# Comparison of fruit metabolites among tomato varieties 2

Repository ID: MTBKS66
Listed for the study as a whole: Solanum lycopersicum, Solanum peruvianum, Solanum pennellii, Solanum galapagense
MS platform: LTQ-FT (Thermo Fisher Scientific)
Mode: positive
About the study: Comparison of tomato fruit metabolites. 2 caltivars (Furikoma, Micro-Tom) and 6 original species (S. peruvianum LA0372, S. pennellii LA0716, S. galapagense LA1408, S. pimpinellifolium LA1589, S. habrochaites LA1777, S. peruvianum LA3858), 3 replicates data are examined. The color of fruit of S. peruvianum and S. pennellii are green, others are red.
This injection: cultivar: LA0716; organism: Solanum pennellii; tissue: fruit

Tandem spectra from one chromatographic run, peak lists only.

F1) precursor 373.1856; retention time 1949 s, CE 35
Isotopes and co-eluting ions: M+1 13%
mz: 285.2064,197.0225,127.0696,266.8162,355.3379,164.1856,109.1492,354.6779,131.0040,245.1417
Int.: 999,452,256,197,122,78,75,61,40,33

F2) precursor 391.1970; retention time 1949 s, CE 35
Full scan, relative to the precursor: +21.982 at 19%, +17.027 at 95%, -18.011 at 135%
mz: 148.9968,279.0329,167.1628,342.2668,372.9868,309.0161,260.2695,288.8845,374.8246,209.2127,327.1416,356.2841,323.2348,335.2506
Int.: 999,210,114,79,72,55,54,41,40,39,32,31,31,30

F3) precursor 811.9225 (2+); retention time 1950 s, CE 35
mz: 737.4330,680.9289,736.6887,788.9195,680.2019,723.4583,1166.5137,794.1320,1165.5527,666.9733,1223.4467,728.6227,802.6347,1164.5698,1067.5427,666.0495,1065.4541,1167.5746,995.3920,1066.5232,681.9505,722.5775
Int.: 999,433,320,246,207,153,140,107,103,92,86,57,51,50,49,47,39,37,34,34,33,33

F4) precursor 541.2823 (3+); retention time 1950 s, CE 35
mz: 736.5421,491.3572,509.7834,525.6470,679.9873,497.9088
Int.: 999,127,82,71,49,39

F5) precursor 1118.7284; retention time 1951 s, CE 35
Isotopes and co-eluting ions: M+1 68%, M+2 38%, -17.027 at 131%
mz: 794.4811,416.2385,605.1422,956.1287,1064.6023,986.4607,985.4092,1075.7473,1101.0283
Int.: 999,747,448,384,223,164,156,110,48

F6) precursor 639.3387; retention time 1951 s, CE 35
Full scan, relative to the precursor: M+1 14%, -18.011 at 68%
mz: 621.2571,477.2844,427.2944,459.1125,607.3669,267.2874,301.3553,309.2949,455.2842,283.2281,502.3111,603.7415,353.2521,575.1276,269.2431,339.1102,508.3159,448.1436,195.1451,583.5132,541.3046,602.2029
Int.: 999,916,560,309,261,203,124,121,119,119,118,112,109,106,103,102,101,97,92,90,89,85

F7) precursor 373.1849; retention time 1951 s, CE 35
mz: 285.0880,197.0791,127.0863,355.1384,266.8947,108.9690,164.1691,327.2003,131.1257,215.0948,345.0651,352.8632,292.3623
Int.: 999,552,330,286,166,94,61,56,52,44,42,33,32

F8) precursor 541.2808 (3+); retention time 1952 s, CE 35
mz: 736.5323,491.3996,509.7043,525.6871,680.1406,497.7216
Int.: 999,123,73,64,52,36

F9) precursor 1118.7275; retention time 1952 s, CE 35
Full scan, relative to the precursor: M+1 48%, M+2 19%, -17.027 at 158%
mz: 956.3409,705.5670,827.3020,838.5481,957.5878,919.5717
Int.: 999,845,779,637,565,211

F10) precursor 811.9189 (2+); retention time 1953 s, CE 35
mz: 737.3461,680.6182,736.6901,737.9664,788.8220,1166.4956,723.7246,1165.5254,666.8914,681.4205,1223.5231,794.4901,666.0267,728.8583,1164.5670,722.6245,1067.5500,789.4828,1222.5359,1066.4568,793.8420,1167.4883
Int.: 999,717,371,320,268,202,195,152,124,115,95,94,82,80,77,77,77,77,71,61,58,44

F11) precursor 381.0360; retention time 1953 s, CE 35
mz: 312.9763,311.9791
Int.: 999,318

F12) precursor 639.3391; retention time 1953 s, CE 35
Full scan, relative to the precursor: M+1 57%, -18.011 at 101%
mz: 621.2996,477.2125,607.2505,603.4615,427.2965,411.0206,495.4196,426.2151,478.7802,283.1577,584.9812,502.3400,551.6909,285.1901,208.9128,543.5026,453.2314,548.9461,303.3564,483.2466,395.3871,498.4928
Int.: 999,633,473,308,291,196,168,163,147,135,132,129,114,113,110,107,106,104,91,87,81,81

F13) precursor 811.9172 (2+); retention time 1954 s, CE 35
mz: 737.1739,680.9461,789.0207,680.1519,737.9758,723.5958,1165.5181,1166.4922,722.8828,666.4007,794.5149,667.2272,1223.5215,793.7029,1067.4714,1164.5616,1222.5129,802.5853,1167.4935
Int.: 999,349,239,194,171,123,94,93,72,70,70,66,63,58,55,47,34,34,31

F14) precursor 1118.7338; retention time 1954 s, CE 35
mz: 705.0680,682.3268,913.9205,1018.5078,713.1686,839.5074,956.2701,1100.3215,664.8809
Int.: 999,653,600,557,449,429,256,196,105

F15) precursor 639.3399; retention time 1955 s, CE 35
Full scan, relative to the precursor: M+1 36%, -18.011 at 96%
mz: 477.3650,621.2545,607.1676,427.2659,425.2748,267.1910,352.8890,579.4072,495.2903,585.2449,459.3085,455.3177,321.2341,405.4320,395.2800,498.5363,283.1136,519.6873,453.7700,497.5662,381.3423,547.3564
Int.: 999,742,195,179,173,170,141,141,110,108,100,93,92,89,78,77,75,74,70,65,57,48

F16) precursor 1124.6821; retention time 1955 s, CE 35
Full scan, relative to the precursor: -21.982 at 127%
mz: 1066.6248,1065.6476,1106.6605,1105.7507,995.6107,1096.6195,994.5962,1038.6287
Int.: 999,366,242,91,72,43,41,35

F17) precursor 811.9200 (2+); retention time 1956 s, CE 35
mz: 737.5305,736.7976,680.9431,788.9632,680.1530,1166.5388,666.9898,723.5554,1165.5397,722.8061,793.7353,794.4600,666.1680,1164.4978,1223.4922,1067.5859,1066.5212,1222.5095,728.1310,1167.5793,802.5461,729.0601
Int.: 999,435,420,310,185,153,112,108,99,82,77,75,72,63,61,53,52,49,38,37,36,35

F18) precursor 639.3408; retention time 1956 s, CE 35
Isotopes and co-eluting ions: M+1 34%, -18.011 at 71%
mz: 477.2312,621.3571,427.1074,607.2456,395.1919,547.3579,321.2035,267.2581,211.0107,426.1537,579.4479,415.2525,498.5146,501.4279,405.3346,495.2459,281.2498,353.1447,297.6847,337.2410,576.3392,476.1768
Int.: 999,922,279,255,181,134,119,113,112,109,99,94,91,89,81,75,65,63,53,50,50,47

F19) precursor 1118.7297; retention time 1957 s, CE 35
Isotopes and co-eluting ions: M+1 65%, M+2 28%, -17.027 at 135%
mz: 1093.9934,956.1924,960.0715,827.2449,485.1932,540.5791,1082.5234,745.6220,988.3765,1058.3986,472.1410,776.8119
Int.: 999,985,838,775,415,321,209,200,162,152,114,84

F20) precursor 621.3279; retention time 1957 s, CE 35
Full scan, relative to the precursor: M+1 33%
mz: 603.3380,477.2531,339.3290,395.3181,459.4331,585.2496,267.2538,283.1409,547.3046,409.2274,539.1843,321.1998,377.2481,493.3382,557.3492,391.2676,567.3929,209.0849,575.2967,285.2891,269.1622,431.3057
Int.: 999,602,497,483,474,332,303,220,204,200,179,164,153,139,119,114,102,99,96,96,95,90

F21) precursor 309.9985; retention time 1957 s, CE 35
mz: 282.0419,246.0906,267.9407,244.0785,203.9851,201.9370,247.1676,209.1089,176.9530,208.1480,211.1709,245.1613,174.9590,239.9611
Int.: 999,585,411,297,219,92,74,62,55,52,48,46,36,33

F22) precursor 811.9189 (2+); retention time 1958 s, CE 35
mz: 737.3315,680.9028,736.6408,737.9857,789.0171,680.0768,794.0456,1166.5288,1165.5140,666.9500,723.3521,728.6260,666.0452,1164.5583,1066.5338,1223.5856,1067.4893,1222.6023,724.0975,1167.4558,722.6614,682.0237
Int.: 999,580,416,300,289,209,157,155,129,103,101,79,76,68,59,58,52,51,47,43,41,37

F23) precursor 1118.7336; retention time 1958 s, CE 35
mz: 953.5410,681.9178,827.0238,794.3601,956.5286,1100.6442,932.3457,730.3335,585.1639,576.0240,938.8649,702.4478,1031.4535,791.0132
Int.: 999,662,594,537,435,315,314,261,235,232,175,158,115,82

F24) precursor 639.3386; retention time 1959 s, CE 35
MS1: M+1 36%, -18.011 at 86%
mz: 477.2580,621.3522,603.2018,427.3542,459.3395,426.3066,547.3856,283.1178,607.2457,558.3099,492.4654,629.0427,495.3727,444.9932,317.2158,449.4183,454.4217,227.0075,498.2479,284.9600,553.3043,339.2438
Int.: 999,895,319,264,171,154,150,119,112,105,100,86,84,71,70,70,64,61,60,58,56,52

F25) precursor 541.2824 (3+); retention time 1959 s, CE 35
mz: 736.5150,491.3384,509.7066,525.6936,680.0333,497.7315
Int.: 999,108,71,53,49,32

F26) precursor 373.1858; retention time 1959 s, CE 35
mz: 285.1594,197.0612,127.0734,329.2636,355.2419,267.0653,109.0254,299.0695,164.0747,312.3851,215.0145,354.2844,243.0524,301.0264,321.2352,348.2099
Int.: 999,938,400,149,129,110,102,94,76,51,43,43,42,40,38,32

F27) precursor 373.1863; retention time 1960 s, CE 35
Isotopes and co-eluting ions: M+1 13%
mz: 285.0873,197.0543,127.0873,355.1690,329.3681,266.8460,258.2879,130.9580,164.1202,271.1099,357.1886
Int.: 999,360,279,186,181,124,91,52,48,48,35

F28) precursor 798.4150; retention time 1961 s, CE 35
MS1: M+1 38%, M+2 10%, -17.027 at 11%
mz: 780.3655,738.4685,708.5117,636.2006,720.4317,583.5036,549.0989,668.1332,657.3532,573.8411,766.3784,678.3254,423.3341,462.3476,496.5357,616.8840,700.3786,781.2084,517.1273,485.2652,328.7622,662.2961
Int.: 999,754,411,337,287,228,202,185,167,163,160,146,121,100,81,68,56,56,50,44,41,41

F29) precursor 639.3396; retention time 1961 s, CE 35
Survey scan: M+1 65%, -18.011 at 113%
mz: 477.3606,621.3451,427.2981,603.3514,607.5018,495.2161,267.1999,543.3994,548.9016,283.3291,579.2139,498.4412,557.5951,558.4374,285.2351,345.1374,377.0577,483.2254,209.2213,454.7389,609.1630,459.2282
Int.: 999,353,155,130,115,107,104,98,96,74,70,63,58,57,52,50,47,42,42,42,38,36

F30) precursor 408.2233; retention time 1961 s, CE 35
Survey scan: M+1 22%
mz: 373.0223,285.1253,372.3396,390.3560,299.1396,196.8430
Int.: 999,799,263,77,57,32

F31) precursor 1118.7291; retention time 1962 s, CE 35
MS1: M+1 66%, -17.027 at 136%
mz: 1100.2937,833.6028,956.3770,540.4346,827.3866,1075.1503,470.2219
Int.: 999,937,910,483,375,353,305

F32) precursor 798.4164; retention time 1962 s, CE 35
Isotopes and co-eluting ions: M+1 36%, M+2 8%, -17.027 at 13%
mz: 738.4745,781.1830,780.2598,755.0517,742.1749,475.4022,636.0792,751.5696,603.2994,626.2933,407.7737,776.2817,699.4993,569.3252,570.3177,567.3367,616.2071,371.0269
Int.: 999,870,481,350,284,225,198,142,137,137,127,108,94,87,76,75,75,62

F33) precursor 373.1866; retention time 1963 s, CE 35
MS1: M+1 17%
mz: 285.0440,197.0310,127.0445,329.3601,108.9938,266.8201,215.1947
Int.: 999,296,208,70,67,52,36

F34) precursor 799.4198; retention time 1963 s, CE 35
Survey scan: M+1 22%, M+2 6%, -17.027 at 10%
mz: 738.6810,781.3348,780.4611,620.1624,587.3448,755.1917,392.1011,567.1407,619.0146,708.7418,463.2400,637.8643,605.2026,756.6271,552.2959,603.4838,590.4657,345.1704,669.0427,739.3787,707.3995,636.0767
Int.: 999,565,542,285,259,229,208,208,173,150,148,146,134,115,104,101,96,86,81,71,69,67

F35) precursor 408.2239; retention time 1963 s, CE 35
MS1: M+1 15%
mz: 372.9159,285.0851,372.1462
Int.: 999,754,154

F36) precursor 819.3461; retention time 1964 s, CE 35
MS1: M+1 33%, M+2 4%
mz: 786.6699,778.1308,736.2741,680.4707,736.9280,801.6165,787.5734,679.7083,744.7231,809.8378,666.5158,722.8610,800.7643,472.1865,779.1155,688.5073,687.7042,808.5029,737.6987,642.2674,455.2109,473.2311
Int.: 999,513,344,328,310,251,193,176,161,142,128,105,97,87,86,64,60,58,56,51,49,45

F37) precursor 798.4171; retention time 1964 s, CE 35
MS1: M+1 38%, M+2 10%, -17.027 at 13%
mz: 780.6386,531.2675,776.6434,738.3798,557.8952,650.3946,766.5412,710.9994,292.1945,441.3664,739.2818,518.3098,726.6968,656.4499,720.7719
Int.: 999,953,687,544,466,364,311,267,264,198,184,133,126,109,87

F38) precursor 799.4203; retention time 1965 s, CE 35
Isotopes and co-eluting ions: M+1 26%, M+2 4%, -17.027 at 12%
mz: 744.4403,781.3770,739.4484,753.1474,334.3255,738.7259,471.4075,515.4352,604.0572,567.3188,407.3849,571.4071,694.4995,696.8135,316.8116,767.2969,560.8737,740.2991,408.3741,674.2509,230.2875,531.1265
Int.: 999,979,842,550,523,513,493,445,425,424,377,324,258,251,213,179,164,164,150,148,127,117

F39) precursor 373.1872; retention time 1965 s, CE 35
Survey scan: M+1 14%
mz: 285.1195,197.0796,127.0295,109.1089,329.3037,266.9416,131.1539
Int.: 999,252,216,90,82,50,32

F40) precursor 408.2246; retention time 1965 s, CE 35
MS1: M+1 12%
mz: 372.8709,285.1658,372.1649
Int.: 999,836,175

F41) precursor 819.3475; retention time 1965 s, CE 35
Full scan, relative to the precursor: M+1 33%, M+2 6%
mz: 786.7346,736.6877,787.5164,778.6103,680.5432,801.6547,777.7905,744.7717,679.7474,737.5274,688.1748,722.6314,666.0834,642.6385,809.5118,472.1021,727.7527,666.8607,796.2877,731.1771,555.2189,571.2642
Int.: 999,763,511,508,456,256,228,200,189,176,126,125,97,71,65,63,50,46,45,43,41,41

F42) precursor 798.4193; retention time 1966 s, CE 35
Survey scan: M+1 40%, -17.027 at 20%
mz: 780.4111,766.2820,470.4863,742.2864,636.3232,755.8292,618.5090,635.4971,255.1817,514.4136
Int.: 999,310,169,106,90,77,67,47,42,34

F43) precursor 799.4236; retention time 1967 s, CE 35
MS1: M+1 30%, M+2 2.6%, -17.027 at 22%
mz: 499.3406,383.1693,581.9183,780.6519,536.6736,740.3526,637.2305,484.8887,372.0645,521.4008,353.4342,619.3532,713.7617,375.0395,739.6385,634.3497,636.2276,249.0363,314.8394,616.6502,514.8062,618.6304
Int.: 999,641,638,638,567,548,513,468,456,441,410,389,318,295,266,265,233,203,199,167,159,158

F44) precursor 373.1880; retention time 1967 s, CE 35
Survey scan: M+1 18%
mz: 285.1571,127.1079,197.0267,329.3001
Int.: 999,224,216,62

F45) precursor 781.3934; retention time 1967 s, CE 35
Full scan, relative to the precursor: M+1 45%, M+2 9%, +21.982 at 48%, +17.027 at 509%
mz: 667.6315,553.3184,611.9024,722.7637,469.4571,509.3120,413.8375,619.6436,453.2216,455.3742,501.3357,690.4208,547.2904,465.5222,638.2211,471.1383,698.3586,607.8516,555.0397,680.6174,749.0366,605.2318
Int.: 999,473,424,341,265,218,214,202,194,167,161,161,150,144,136,132,127,126,105,105,105,103

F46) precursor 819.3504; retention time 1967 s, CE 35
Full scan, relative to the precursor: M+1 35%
mz: 786.9490,736.6812,680.1988,778.2336,680.9504,778.9117,788.0106,801.1672,666.0806,737.3902,801.8882,722.9318,744.7495,687.7849,745.4785,666.9462,673.8176,808.3402,730.9512,472.3405,723.7649,408.3176
Int.: 999,355,311,228,215,169,156,143,140,128,124,121,111,68,57,50,47,46,39,39,35,34

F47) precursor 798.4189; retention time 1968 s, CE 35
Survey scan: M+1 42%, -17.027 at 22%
mz: 780.4641,738.3007,719.5455,601.2317,766.3755,484.1930,469.1711,618.6336,624.4427,462.1265,695.5276
Int.: 999,734,673,548,499,427,372,364,252,202,153

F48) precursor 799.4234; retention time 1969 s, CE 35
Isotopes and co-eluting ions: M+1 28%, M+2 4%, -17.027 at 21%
mz: 738.5334,781.5682,780.4214,470.6655,709.3383,356.4392,506.5261,456.8661,569.1485,702.8466,354.2919,255.2570,740.0827,551.2783,657.1306,409.0588,718.3784,373.1746,769.6815,376.2167,711.0112,635.2010
Int.: 999,747,507,314,269,208,128,117,117,112,106,104,98,96,94,91,88,83,76,63,62,59

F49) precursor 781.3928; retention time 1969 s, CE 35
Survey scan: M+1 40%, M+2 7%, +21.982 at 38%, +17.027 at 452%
mz: 569.6174,763.2188,585.1865,710.9952,631.1030,667.6019,683.4476,737.4899,725.1257,467.3483,395.9620,395.3171,676.7468,471.1155,500.2811,764.8136,583.4985,722.2291,601.1024,514.5486,453.3176,579.3701
Int.: 999,936,657,418,408,401,365,283,274,273,229,224,214,208,201,198,185,183,159,135,118,106

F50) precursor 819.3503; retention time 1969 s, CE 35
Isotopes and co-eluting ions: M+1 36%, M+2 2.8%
mz: 786.7985,736.6727,680.2397,778.1793,787.5290,801.6345,778.9473,745.0259,472.3894,737.4758,680.9691,809.5970,723.0776,674.3190,727.9254,454.9141,666.1395,666.9866,802.4302,642.4082,808.5391,473.3255
Int.: 999,818,416,384,298,298,223,194,131,129,107,94,93,68,64,63,62,62,56,53,52,51

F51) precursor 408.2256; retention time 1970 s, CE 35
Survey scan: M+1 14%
mz: 372.9793,285.2141,372.2095
Int.: 999,829,135

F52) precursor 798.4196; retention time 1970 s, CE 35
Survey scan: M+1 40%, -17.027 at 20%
mz: 780.6874,702.3854,587.1214,782.9139,468.3077,698.1406,724.0212,590.2608,470.2397,551.7404,738.4972,636.5236
Int.: 999,745,291,237,225,183,169,142,133,114,103,102

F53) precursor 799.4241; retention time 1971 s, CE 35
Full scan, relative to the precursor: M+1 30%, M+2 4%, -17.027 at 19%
mz: 738.5454,603.6837,739.7076,636.4941,711.3701,783.2724,439.2125,725.5095,676.1416,754.2897,710.3952,768.6767,781.1593,767.6804,533.5001,356.1986,387.0370,471.8906,781.8755,658.7580,753.3627,575.3730
Int.: 999,419,366,320,307,289,276,274,269,263,231,227,216,208,204,171,145,145,145,138,137,107

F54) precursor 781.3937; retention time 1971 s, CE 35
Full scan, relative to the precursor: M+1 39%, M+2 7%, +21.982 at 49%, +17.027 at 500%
mz: 553.5189,424.4897,569.3195,698.6290,586.1862,730.4870,723.1765,581.2988,607.2300,697.7886,347.2664,307.9059,491.9882,495.5112,737.5091,763.1410,572.9248,589.5618,453.5505,584.1674,665.5427,574.3524
Int.: 999,836,739,680,568,492,472,411,394,371,346,332,330,293,290,258,254,243,225,183,127,124

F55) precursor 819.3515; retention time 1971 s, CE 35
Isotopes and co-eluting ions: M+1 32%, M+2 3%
mz: 786.7704,778.2879,737.0922,680.4385,736.3245,666.1017,787.5947,679.7820,800.9758,667.0489,801.9307,688.1710,472.2685,722.6677,809.7263,744.7097,642.2435,795.9189,571.4382,779.4479,643.2918,308.3383
Int.: 999,676,635,381,307,215,182,168,131,122,114,102,93,87,81,71,68,59,50,44,41,41

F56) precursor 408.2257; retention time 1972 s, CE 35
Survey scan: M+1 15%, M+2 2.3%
mz: 372.7514,285.1013
Int.: 999,697

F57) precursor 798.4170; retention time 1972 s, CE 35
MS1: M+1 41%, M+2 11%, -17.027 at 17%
mz: 738.2761,589.4350,417.4596,780.4334,727.3619,781.5255,739.3372,619.5756
Int.: 999,872,667,558,429,336,325,145

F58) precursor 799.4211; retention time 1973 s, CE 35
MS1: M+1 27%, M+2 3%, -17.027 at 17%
mz: 739.2831,780.5841,504.2452,409.0579,457.3828,489.3923,391.1827,385.3419,781.6187,470.4036,518.3784,738.5842,451.0035,297.3390,596.0510,471.0953,581.7210,619.0411,740.8223,754.3600,637.3098,483.1977
Int.: 999,550,326,312,302,300,282,274,272,260,234,172,171,166,165,161,150,139,121,105,98,63

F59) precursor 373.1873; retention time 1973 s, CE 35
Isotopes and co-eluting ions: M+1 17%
mz: 285.0721,196.9930,127.0548,109.1196,267.0152,355.2921
Int.: 999,272,221,62,45,37

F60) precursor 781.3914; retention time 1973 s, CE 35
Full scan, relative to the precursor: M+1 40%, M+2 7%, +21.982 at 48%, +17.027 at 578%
mz: 763.4835,698.3670,749.3095,619.5038,471.2817,574.3284,553.3419,667.1609,567.5216,379.7447,329.2710,480.1580,651.6968,569.1464,472.3892,585.3063,603.4729,455.7357,762.6805,584.6662,551.1507,337.2495
Int.: 999,760,512,447,437,432,426,372,355,315,312,312,290,281,275,268,257,247,238,236,229,226

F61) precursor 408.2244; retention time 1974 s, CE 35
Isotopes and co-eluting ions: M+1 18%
mz: 372.9333,285.1493,372.2683,196.7098
Int.: 999,816,195,33

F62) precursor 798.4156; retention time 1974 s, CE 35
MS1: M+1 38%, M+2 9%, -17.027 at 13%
mz: 738.5638,780.6003,686.4031,710.2944,381.0762,700.2983,672.0261,559.4131,490.3135,408.2156,601.0800,682.2656,255.0738,604.6948,494.4407
Int.: 999,759,342,330,318,310,291,237,235,210,191,141,107,80,73

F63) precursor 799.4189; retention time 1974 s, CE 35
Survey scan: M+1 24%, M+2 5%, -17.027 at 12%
mz: 698.3494,739.3011,515.3741,679.8023,409.2155,781.2900,359.2161,789.9451,264.1365,605.2540,469.1265,637.3515,726.9709,718.5118,267.3236,726.2625,755.3343,745.6141,780.3616,393.0120,470.5497,542.1916
Int.: 999,937,826,778,697,667,644,643,618,603,579,547,545,421,359,348,325,313,286,281,267,219
